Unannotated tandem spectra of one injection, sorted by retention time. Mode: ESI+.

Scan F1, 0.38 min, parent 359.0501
Product m/z:
51.907,73.011,79.897,142.069,216.895,241.041,258.080,359.051
int:
5,10,7,7,8,54,7,100

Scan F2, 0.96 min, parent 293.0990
Product m/z:
73.011,101.006,141.103,142.069,157.080,175.090,180.889,188.074,198.855,208.883,216.866,226.894,226.916,247.094,270.792,270.840,275.090,288.851,293.100
int:
2,2,1,3,2,30,1,5,4,10,3,20,1,4,1,12,1,3,100

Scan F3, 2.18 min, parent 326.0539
Product m/z:
86.067,189.934,204.997,222.000,280.818,281.061,282.065,283.057,326.055
int:
7,7,8,8,22,78,30,9,100

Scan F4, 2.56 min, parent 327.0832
Product m/z:
95.933,108.878,217.098,231.112,268.974,327.083
int:
3,3,10,4,4,100

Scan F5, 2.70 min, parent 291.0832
Product m/z:
224.899,240.748,268.844,291.084
int:
18,6,12,100

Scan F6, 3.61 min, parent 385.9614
Product m/z:
227.281,252.987,298.930,301.978,302.988,318.965,319.974,349.984,350.988
int:
8,7,6,7,22,9,24,100,7

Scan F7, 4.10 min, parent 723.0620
Product m/z:
54.019,137.023,178.050,223.047,224.056,225.059,233.985,246.982,249.981,250.987,259.133,291.006,295.985,307.308,319.001,320.005,325.952,326.955,343.962,365.009,367.988,368.992,400.435,412.984,463.777,482.005,485.952,500.012,501.020,587.043
int:
6,20,19,13,100,14,7,7,16,8,8,28,15,8,62,17,85,19,9,16,18,48,7,18,8,9,8,25,8,9

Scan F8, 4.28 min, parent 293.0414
Product m/z:
57.034,73.011,85.977,128.017,178.032,190.032,198.855,203.028,208.883,216.867,222.004,222.023,226.894,249.910,270.839,288.849,293.042
int:
5,22,3,7,17,25,6,30,16,3,8,4,51,4,34,11,100

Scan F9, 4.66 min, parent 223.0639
Product m/z:
56.976,58.066,69.909,96.083,119.049,120.044,163.039,200.954,220.803,223.062
int:
39,76,45,47,91,53,67,61,53,100

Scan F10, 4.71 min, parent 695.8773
Product m/z:
57.046,68.949,72.894,142.069,144.085,188.074,197.231,293.959,301.980,302.988,303.024,303.991,314.989,319.992,320.844,332.137,347.968,348.976,349.978,480.325,535.034,591.360
int:
3,3,5,8,7,100,5,12,22,72,7,8,24,5,5,4,12,60,6,5,29,5

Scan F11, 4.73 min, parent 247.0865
Product m/z:
93.070,124.087,182.832,230.249,247.087
int:
5,6,5,6,100

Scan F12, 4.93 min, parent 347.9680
Product m/z:
50.908,84.892,182.945,200.954,201.963,232.960,242.986,250.971,263.980,272.979,282.960,300.974,301.980,302.989,319.992,343.008
int:
5,6,13,43,18,10,10,10,8,13,15,12,100,36,28,14

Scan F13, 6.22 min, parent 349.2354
Product m/z:
203.016,261.120,312.120,349.235
int:
12,4,5,100

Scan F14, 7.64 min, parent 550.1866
Product m/z:
66.984,81.086,104.063,178.033,184.079,190.032,224.020,276.072,363.120,550.185
int:
6,6,6,20,11,29,100,13,47,11

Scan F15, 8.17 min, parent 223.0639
Product m/z:
58.066,119.049,159.118,223.065
int:
49,37,28,100

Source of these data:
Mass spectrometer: Q Exactive
Treatment: iron added
Run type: standard
Project: Cheese culture extracts 20190516
Keywords: cheese, bacteria, siderophore
MassIVE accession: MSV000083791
